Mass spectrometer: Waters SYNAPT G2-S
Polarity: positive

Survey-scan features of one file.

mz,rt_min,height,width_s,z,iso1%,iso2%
339.155,11.46,2.3e2,6,-,-,-
96.953,11.47,4.4e2,7,-,-,-
428.377,11.47,4.0e2,6,-,-,-
255.189,11.47,3.7e2,6,-,-,-
175.142,11.47,3.1e2,7,-,-,-
239.084,11.48,4.4e2,5,-,-,-
401.111,11.48,4.4e2,2,-,-,-
324.196,11.48,3.9e2,2,-,-,-
547.263,11.48,3.4e2,4,-,-,-
115.046,11.48,2.3e2,7,-,-,-
398.230,11.49,5.3e2,3,-,-,-
444.390,11.49,2.7e2,3,-,-,-
365.035,11.49,2.5e2,3,-,-,-
451.185,11.49,4.8e2,2,-,-,-
481.226,11.49,4.4e2,2,-,-,-
263.196,11.49,2.7e2,8,-,-,-
507.382,11.49,2.4e2,4,-,-,-
283.185,11.49,2.4e2,2,-,-,-
149.075,11.49,2.4e2,6,-,-,-
152.055,11.49,2.4e2,1,-,-,-
371.186,11.49,5.3e2,2,-,-,-
281.098,11.49,3.5e2,6,-,-,-
317.049,11.49,3.0e2,2,-,-,-
236.166,11.49,2.5e2,6,-,-,-
255.168,11.49,2.4e2,2,-,-,-
270.276,11.49,2.4e2,4,-,-,-
215.120,11.50,5.0e2,5,-,-,-
577.146,11.50,4.4e2,2,-,-,-
215.884,11.50,3.4e2,21,-,-,-
99.961,11.50,2.6e2,26,-,-,-
250.858,11.50,2.3e2,2,-,-,-
192.153,11.50,3.7e2,16,-,-,-
451.195,11.50,3.3e2,2,-,-,-
357.239,11.50,3.1e2,5,-,-,-
193.153,11.50,2.7e2,1,-,-,-
319.224,11.50,2.6e2,6,-,-,-
458.302,11.50,2.5e2,2,-,-,-
395.214,11.51,2.8e2,3,-,-,-
200.138,11.51,2.3e2,2,-,-,-
329.209,11.51,3.8e2,6,-,-,-
291.191,11.51,2.5e2,3,-,-,-
133.093,11.51,2.4e2,11,-,-,-
295.189,11.52,4.5e2,3,-,-,-
217.104,11.52,3.6e2,2,-,-,-
183.107,11.52,3.0e2,3,-,-,-
413.143,11.52,5.5e2,2,-,-,-
704.441,11.52,4.2e2,2,-,-,-
289.214,11.52,3.3e2,2,-,-,-
209.149,11.52,2.5e2,3,-,-,-
347.125,11.52,2.4e2,2,-,-,-
457.296,11.52,5.4e2,3,-,-,-
358.173,11.52,4.4e2,6,-,-,-
428.343,11.52,3.7e2,7,-,-,-
105.062,11.52,3.6e2,4,-,-,-
480.282,11.53,3.4e2,5,-,-,-
704.431,11.53,2.9e2,3,-,-,-
660.507,11.53,2.7e2,2,-,-,-
345.179,11.53,2.5e2,2,-,-,-
209.184,11.53,4.8e2,2,-,-,-
427.284,11.53,4.8e2,9,-,-,-
435.216,11.53,4.7e2,2,-,-,-
297.215,11.53,4.6e2,7,-,-,-
165.984,11.53,4.0e2,3,-,-,-
476.174,11.53,3.9e2,3,-,-,-
339.345,11.53,3.5e2,3,-,-,-
265.248,11.53,3.1e2,9,-,-,-
279.227,11.53,2.9e2,1,-,-,-
177.121,11.53,2.7e2,3,-,-,-
307.187,11.53,2.3e2,2,-,-,-
277.213,11.53,2.3e2,11,-,-,-
295.185,11.54,5.3e2,3,-,-,-
109.093,11.54,4.0e2,5,-,-,-
253.213,11.54,2.4e2,2,-,-,-
577.142,11.54,2.3e2,1,-,-,-
211.164,11.54,4.2e2,3,-,-,-
293.106,11.54,3.9e2,20,-,-,-
681.513,11.54,3.5e2,8,-,-,-
215.123,11.54,3.4e2,2,-,-,-
200.140,11.54,3.3e2,2,-,-,-
791.620,11.54,3.1e2,4,-,-,-
311.198,11.54,2.8e2,1,-,-,-
393.297,11.54,2.8e2,2,-,-,-
457.278,11.54,2.7e2,13,-,-,-
233.069,11.54,2.7e2,6,-,-,-
221.110,11.54,2.5e2,2,-,-,-
175.009,11.54,5.1e2,5,-,-,-
173.073,11.54,4.4e2,7,-,-,-
357.239,11.54,2.9e2,7,-,-,-
99.504,11.54,2.8e2,2,-,-,-
323.183,11.55,3.1e2,6,-,-,-
261.104,11.55,2.7e2,3,-,-,-
337.235,11.55,5.2e2,2,-,-,-
184.878,11.55,3.0e2,3,-,-,-
365.206,11.55,3.9e2,7,-,-,-
167.013,11.55,3.1e2,11,-,-,-
263.198,11.55,2.9e2,3,-,-,-
194.112,11.55,2.6e2,16,-,-,-
460.204,11.55,2.5e2,2,-,-,-
163.068,11.56,5.2e2,4,-,-,-
251.160,11.56,4.0e2,1,-,-,-
279.230,11.56,3.2e2,4,-,-,-
275.105,11.56,3.9e2,1,-,-,-
191.174,11.56,3.6e2,9,-,-,-
175.126,11.56,3.0e2,6,-,-,-
508.379,11.56,2.9e2,7,-,-,-
575.357,11.56,2.3e2,3,-,-,-
213.883,11.57,2.7e2,7,-,-,-
309.182,11.58,4.7e2,4,-,-,-
151.090,11.58,3.7e2,2,-,-,-
192.152,11.58,4.2e2,3,-,-,-
783.349,11.58,3.8e2,5,-,-,-
402.362,11.58,3.7e2,3,1,36,-
662.288,11.58,3.5e2,4,-,-,-
137.957,11.58,3.4e2,32,-,-,-
535.262,11.58,3.0e2,5,-,-,-
261.181,11.58,2.9e2,2,-,-,-
382.068,11.58,2.9e2,6,-,-,-
255.230,11.58,2.7e2,2,-,-,-
121.094,11.58,2.4e2,15,-,-,-
767.369,11.59,3.7e2,4,1,45,-
762.406,11.59,3.5e2,2,-,-,-
177.157,11.59,2.4e2,11,-,-,-
438.322,11.60,4.0e2,3,-,-,-
250.174,11.60,3.4e2,5,-,-,-
340.160,11.60,2.4e2,6,-,-,-
329.206,11.60,2.3e2,5,-,-,-
237.179,11.60,4.6e2,5,-,-,-
507.228,11.60,2.7e2,11,-,-,-
577.196,11.60,2.3e2,3,-,-,-
399.361,11.61,4.8e2,5,-,-,-
407.123,11.61,4.1e2,2,-,-,-
279.227,11.61,2.7e2,5,-,-,-
181.116,11.62,4.7e2,5,-,-,-
407.130,11.62,4.1e2,3,-,-,-
182.954,11.62,3.6e2,4,-,-,-
241.212,11.62,3.4e2,1,-,-,-
136.079,11.62,3.2e2,3,-,-,-
295.199,11.62,3.0e2,14,-,-,-
439.319,11.62,2.7e2,3,-,-,-
193.153,11.62,2.6e2,9,-,-,-
199.175,11.62,2.5e2,29,-,-,-
354.283,11.62,4.1e2,8,-,-,-
236.164,11.62,4.1e2,4,-,-,-
369.386,11.62,3.7e2,2,-,-,-
326.379,11.62,3.4e2,9,-,-,-
183.106,11.62,3.3e2,2,-,-,-
646.316,11.62,3.1e2,7,-,-,-
148.080,11.62,2.7e2,4,-,-,-
350.254,11.63,3.4e2,15,-,-,-
840.321,11.64,5.8e2,9,1,65,-
605.365,11.64,4.9e2,7,-,-,-
428.340,11.64,4.4e2,9,1,33,-
662.293,11.64,4.2e2,4,-,-,-
435.203,11.64,3.4e2,20,-,-,-
251.197,11.64,3.0e2,3,-,-,-
179.079,11.64,5.2e2,3,-,-,-
255.239,11.64,4.7e2,3,-,-,-
493.359,11.64,4.2e2,9,-,-,-
358.175,11.64,3.6e2,11,-,-,-
819.390,11.64,3.3e2,10,-,-,-
297.240,11.64,3.0e2,5,-,-,-
449.268,11.65,3.6e2,10,-,-,-
631.404,11.65,2.8e2,3,-,-,-
99.958,11.65,2.7e2,7,-,-,-
293.207,11.65,5.6e2,7,-,-,-
493.364,11.65,4.3e2,12,-,-,-
326.215,11.65,4.2e2,10,-,-,-
675.429,11.65,3.0e2,4,-,-,-
271.166,11.65,2.9e2,6,-,-,-
505.195,11.65,2.5e2,3,-,-,-
167.012,11.65,2.4e2,21,-,-,-
425.293,11.66,4.4e2,2,-,-,-
209.090,11.66,3.8e2,6,-,-,-
251.088,11.66,3.4e2,18,-,-,-
195.168,11.67,3.8e2,6,-,-,-
269.204,11.67,2.7e2,7,-,-,-
131.078,11.67,2.3e2,15,-,-,-
371.188,11.67,5.9e2,7,-,-,-
675.440,11.67,5.4e2,5,2,52,-
398.170,11.67,4.2e2,9,-,-,-
329.208,11.67,4.1e2,13,-,-,-
268.172,11.67,3.6e2,4,-,-,-
564.355,11.67,3.5e2,7,-,-,-
218.148,11.67,2.8e2,8,-,-,-
179.100,11.67,2.5e2,15,-,-,-
312.324,11.67,2.5e2,11,-,-,-
395.169,11.67,2.4e2,6,-,-,-
279.229,11.67,2.3e2,6,-,-,-
243.880,11.71,5.5e2,26,-,-,-
287.198,11.71,4.2e2,8,-,-,-
263.196,11.71,4.0e2,9,-,-,-
564.347,11.71,3.2e2,8,-,-,-
112.080,11.71,3.1e2,6,-,-,-
159.110,11.71,3.1e2,10,-,-,-
253.212,11.71,2.7e2,15,-,-,-
569.302,11.71,2.6e2,7,-,-,-
317.048,11.71,2.6e2,7,-,-,-
313.160,11.73,6.1e2,7,-,-,-
176.113,11.73,5.9e2,6,-,-,-
273.164,11.73,4.2e2,8,-,-,-
149.126,11.73,2.7e2,16,-,-,-
241.880,11.73,2.6e2,14,-,-,-
1068.688,11.74,4.4e2,7,-,-,-
207.169,11.74,4.1e2,6,-,-,-
265.213,11.74,4.0e2,8,-,-,-
578.866,11.74,3.6e2,7,2,87,-
214.211,11.74,3.6e2,4,-,-,-
150.095,11.74,3.3e2,20,-,-,-
165.985,11.74,3.2e2,19,-,-,-
293.105,11.74,3.0e2,10,-,-,-
311.199,11.74,2.6e2,7,-,-,-
140.984,11.74,2.4e2,15,-,-,-
217.189,11.74,2.3e2,11,-,-,-
556.852,11.75,5.1e2,8,2,58,-
145.094,11.75,4.2e2,8,-,-,-
117.062,11.75,3.8e2,11,-,-,-
395.205,11.75,3.7e2,5,-,-,-
118.070,11.75,2.9e2,7,-,-,-
265.176,11.75,2.7e2,6,-,-,-
215.136,11.75,2.5e2,15,-,-,-
169.026,11.75,2.4e2,6,-,-,-
839.326,11.76,5.9e2,5,-,-,-
342.373,11.78,4.4e2,5,-,-,-
95.078,11.78,4.1e2,8,-,-,-
553.815,11.78,3.2e2,4,-,-,-
123.109,11.78,3.0e2,16,-,-,-
545.828,11.78,2.9e2,7,-,-,-
1112.727,11.78,2.3e2,5,-,-,-
501.799,11.79,4.3e2,8,-,-,-
428.344,11.79,4.1e2,17,-,-,-
241.064,11.79,2.4e2,6,-,-,-
425.269,11.80,5.8e2,10,-,-,-
451.283,11.80,4.6e2,6,-,-,-
429.300,11.80,3.8e2,7,-,-,-
531.801,11.80,3.8e2,4,-,-,-
482.802,11.80,3.1e2,5,-,-,-
456.295,11.80,3.0e2,5,-,-,-
426.270,11.80,3.0e2,4,-,-,-
535.262,11.80,2.3e2,10,-,-,-
221.113,11.80,2.3e2,5,-,-,-
282.276,11.81,5.7e2,2,-,-,-
523.813,11.81,4.8e2,6,2,76,-
425.290,11.81,4.2e2,9,-,-,-
475.305,11.81,3.9e2,26,-,-,-
460.788,11.81,2.7e2,4,-,-,-
556.465,11.81,2.5e2,6,-,-,-
509.788,11.82,3.1e2,7,-,-,-
458.302,11.82,2.9e2,10,-,-,-
373.188,11.82,2.4e2,7,-,-,-
487.771,11.82,2.4e2,5,2,93,-
965.627,11.82,2.3e2,6,-,-,-
372.188,11.82,2.3e2,7,-,-,-
479.785,11.83,6.0e2,4,2,85,-
297.216,11.83,5.9e2,8,-,-,-
423.274,11.83,4.6e2,4,-,-,-
659.497,11.83,4.5e2,20,1,48,-
335.218,11.83,4.0e2,8,-,-,-
502.302,11.83,3.2e2,7,-,-,-
957.535,11.83,3.1e2,7,-,-,-
255.132,11.85,6.0e2,6,-,-,-
913.502,11.85,5.4e2,7,1,43,-
978.436,11.85,3.8e2,14,1,45,-
744.475,11.85,3.6e2,8,-,-,-
181.101,11.85,2.9e2,10,-,-,-
457.771,11.85,2.8e2,5,2,84,-
869.483,11.87,5.7e2,7,-,-,-
978.422,11.87,5.5e2,10,-,-,-
875.548,11.87,5.1e2,6,-,-,-
482.067,11.87,5.0e2,8,-,-,-
77.031,11.87,3.1e2,10,-,-,-
831.516,11.90,5.7e2,8,-,-,-
853.498,11.90,5.3e2,5,-,-,-
367.143,11.92,4.6e2,10,-,-,-
825.439,11.92,4.2e2,8,1,63,-
825.449,11.92,4.1e2,4,1,64,-
195.023,11.92,2.7e2,18,-,-,-
99.504,11.92,2.5e2,8,-,-,-
395.245,11.92,2.3e2,9,-,-,-
345.247,11.93,5.2e2,9,-,-,-
637.484,11.93,4.6e2,9,-,-,-
383.113,11.93,4.3e2,8,-,-,-
402.362,11.93,3.6e2,20,-,-,-
233.070,11.93,3.3e2,9,-,-,-
309.202,11.93,3.3e2,8,-,-,-
263.234,11.93,3.0e2,6,-,-,-
543.345,11.93,2.7e2,13,-,-,-
277.178,11.94,5.9e2,4,-,-,-
641.382,11.94,4.6e2,5,-,-,-
326.377,11.94,4.4e2,10,-,-,-
493.359,11.96,5.5e2,11,-,-,-
512.293,11.96,4.3e2,5,-,-,-
313.217,11.96,4.3e2,4,-,-,-
367.228,11.96,2.8e2,9,-,-,-
401.332,12.00,2.3e2,9,-,-,-
397.270,12.02,2.8e2,10,-,-,-
195.169,12.02,2.5e2,9,-,-,-
209.111,12.04,6.1e2,7,-,-,-
281.100,12.04,4.2e2,13,-,-,-
472.369,12.04,3.9e2,7,-,-,-
120.049,12.04,3.9e2,9,-,-,-
209.184,12.04,3.3e2,14,-,-,-
147.073,12.04,2.9e2,13,-,-,-
317.207,12.05,5.5e2,5,-,-,-
540.344,12.05,3.8e2,8,-,-,-
310.310,12.05,3.6e2,16,-,-,-
249.181,12.05,3.2e2,10,-,-,-
183.106,12.05,2.7e2,22,-,-,-
162.095,12.05,2.5e2,11,-,-,-
458.299,12.05,2.4e2,7,-,-,-
752.611,12.09,3.4e2,11,-,-,-
413.271,12.10,3.8e2,9,-,-,-
478.024,12.10,3.8e2,4,-,-,-
137.074,12.10,2.6e2,13,-,-,-
1123.475,12.11,3.6e2,2,-,-,-
468.050,12.11,2.7e2,3,-,-,-
95.078,12.11,2.7e2,12,-,-,-
484.265,12.11,5.6e2,9,-,-,-
637.985,12.11,3.7e2,19,-,-,-
337.104,12.11,3.4e2,4,-,-,-
429.344,12.11,3.3e2,14,-,-,-
667.498,12.11,2.7e2,8,-,-,-
496.083,12.13,6.0e2,6,-,-,-
357.239,12.13,4.4e2,6,-,-,-
158.090,12.13,2.7e2,9,-,-,-
579.330,12.13,2.6e2,4,-,-,-
178.104,12.13,2.5e2,4,-,-,-
336.125,12.15,4.8e2,4,-,-,-
228.263,12.15,3.3e2,5,-,-,-
177.157,12.15,2.9e2,8,-,-,-
293.206,12.15,2.7e2,10,-,-,-
152.110,12.15,2.6e2,4,-,-,-
121.092,12.15,2.6e2,7,-,-,-
148.080,12.16,3.2e2,4,-,-,-
233.185,12.16,2.9e2,11,-,-,-
237.218,12.16,2.8e2,12,-,-,-
181.102,12.16,2.3e2,5,-,-,-
615.971,12.17,4.6e2,7,-,-,-
818.388,12.17,3.8e2,11,-,-,-
190.102,12.17,3.2e2,14,-,-,-
249.179,12.17,3.0e2,4,-,-,-
332.331,12.17,2.3e2,15,-,-,-
99.961,12.18,3.4e2,7,-,-,-
241.066,12.18,3.3e2,3,-,-,-
577.221,12.18,2.8e2,5,-,-,-
214.248,12.18,4.2e2,7,-,-,-
322.179,12.18,3.2e2,11,-,-,-
135.073,12.18,3.1e2,17,-,-,-
303.146,12.18,3.1e2,4,-,-,-
574.311,12.18,3.1e2,4,-,-,-
121.056,12.18,2.7e2,7,-,-,-
117.062,12.18,2.7e2,5,-,-,-
575.110,12.18,2.7e2,2,-,-,-
146.991,12.18,2.5e2,2,-,-,-
577.215,12.19,3.9e2,5,-,-,-
449.295,12.19,3.7e2,4,-,-,-
319.116,12.19,2.9e2,2,-,-,-
209.148,12.19,2.5e2,4,-,-,-
366.140,12.19,2.5e2,11,-,-,-
550.443,12.19,2.3e2,12,-,-,-
356.301,12.20,3.8e2,2,-,-,-
401.328,12.20,3.7e2,9,-,-,-
251.198,12.20,2.9e2,3,-,-,-
830.680,12.20,2.6e2,5,-,-,-
373.186,12.20,2.3e2,2,-,-,-
369.353,12.20,4.7e2,8,-,-,-
113.052,12.20,2.9e2,2,-,-,-
381.087,12.20,2.8e2,4,-,-,-
253.213,12.20,2.5e2,3,-,-,-
637.482,12.20,2.3e2,7,-,-,-
427.283,12.20,2.3e2,15,-,-,-
255.228,12.20,4.8e2,12,-,-,-
584.501,12.20,4.2e2,5,1,44,-
281.098,12.20,4.2e2,5,-,-,-
666.656,12.20,3.2e2,15,-,-,-
114.095,12.20,2.8e2,2,-,-,-
312.324,12.20,2.8e2,10,-,-,-
205.080,12.20,2.8e2,5,-,-,-
495.249,12.20,2.6e2,2,-,-,-
163.142,12.20,2.6e2,4,-,-,-
195.117,12.21,3.1e2,2,-,-,-
197.125,12.21,3.0e2,5,-,-,-
664.480,12.21,2.6e2,3,-,-,-
455.318,12.21,2.6e2,3,-,-,-
151.018,12.21,2.5e2,4,-,-,-
282.276,12.22,3.3e2,3,-,-,-
245.876,12.22,2.7e2,14,-,-,-
263.195,12.22,2.5e2,4,-,-,-
236.163,12.22,4.6e2,18,-,-,-
326.215,12.22,3.7e2,12,-,-,-
645.984,12.22,3.1e2,5,-,-,-
270.276,12.22,2.8e2,4,-,-,-
293.104,12.22,2.5e2,4,-,-,-
840.318,12.22,4.3e2,11,-,-,-
962.775,12.22,3.0e2,3,-,-,-
167.122,12.22,2.9e2,4,-,-,-
752.612,12.22,2.5e2,2,-,-,-
429.092,12.22,2.3e2,4,-,-,-
265.248,12.23,3.9e2,3,-,-,-
615.965,12.23,3.1e2,2,-,-,-
840.330,12.23,3.1e2,3,-,-,-
